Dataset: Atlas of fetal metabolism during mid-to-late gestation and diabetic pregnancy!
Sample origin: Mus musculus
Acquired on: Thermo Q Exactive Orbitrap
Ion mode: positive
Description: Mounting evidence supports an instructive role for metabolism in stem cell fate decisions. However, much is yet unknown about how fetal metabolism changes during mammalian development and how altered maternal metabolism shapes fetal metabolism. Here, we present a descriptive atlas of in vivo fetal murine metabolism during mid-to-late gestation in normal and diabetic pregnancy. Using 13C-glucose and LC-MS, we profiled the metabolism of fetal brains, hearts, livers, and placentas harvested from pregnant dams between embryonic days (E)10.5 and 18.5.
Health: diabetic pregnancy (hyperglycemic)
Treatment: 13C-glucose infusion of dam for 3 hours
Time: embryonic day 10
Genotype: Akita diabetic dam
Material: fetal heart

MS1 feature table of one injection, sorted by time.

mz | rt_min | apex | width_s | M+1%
404.7783 | 16.31 | 2.2e4 | 14 | -
466.7791 | 16.31 | 2.2e4 | 17 | -
796.6995 | 16.31 | 2.1e4 | 17 | -
198.9234 | 16.31 | 2.1e4 | 52 | -
592.7783 | 16.31 | 2.0e4 | 24 | -
688.7560 | 16.31 | 2.0e4 | 17 | -
550.7617 | 16.31 | 2.0e4 | 17 | -
758.7440 | 16.31 | 2.0e4 | 17 | -
634.7440 | 16.31 | 1.9e4 | 21 | -
78.9639 | 16.31 | 1.8e4 | 24 | -
734.6999 | 16.31 | 1.8e4 | 24 | -
669.7787 | 16.31 | 1.7e4 | 21 | -
964.6649 | 16.31 | 1.6e4 | 17 | -
510.7436 | 16.31 | 1.6e4 | 17 | -
212.1284 | 16.31 | 1.5e4 | 24 | -
738.7351 | 16.31 | 1.4e4 | 17 | -
698.7423 | 16.31 | 1.4e4 | 24 | -
818.6816 | 16.31 | 1.4e4 | 25 | -
488.7608 | 16.31 | 1.3e4 | 17 | -
699.7472 | 16.31 | 1.3e4 | 17 | -
244.9256 | 16.31 | 8.9e3 | 60 | -
160.9255 | 16.36 | 4.3e4 | 17 | -
160.9554 | 16.36 | 3.6e4 | 21 | -
89.0693 | 16.36 | 3.5e4 | 28 | -
277.0954 | 16.36 | 2.1e4 | 56 | -
160.8490 | 16.36 | 1.7e4 | 24 | -
72.0817 | 16.36 | 1.5e4 | 129 | -
772.7383 | 16.36 | 1.3e4 | 14 | -
691.7619 | 16.36 | 1.2e4 | 28 | -
170.9447 | 16.36 | 1.1e4 | 17 | -
112.9803 | 16.42 | 1.9e5 | 31 | -
152.9726 | 16.42 | 8.3e4 | 38 | -
111.9795 | 16.42 | 1.6e4 | 24 | -
324.9088 | 16.49 | 1.0e4 | 18 | -
756.7652 | 16.49 | 8.3e3 | 14 | -
622.8050 | 16.54 | 1.1e4 | 14 | -
203.9562 | 16.54 | 8.9e3 | 14 | -
512.7677 | 16.72 | 6.0e3 | 28 | -
212.0530 | 16.77 | 7.9e3 | 24 | -
750.6733 | 16.77 | 7.7e3 | 17 | -
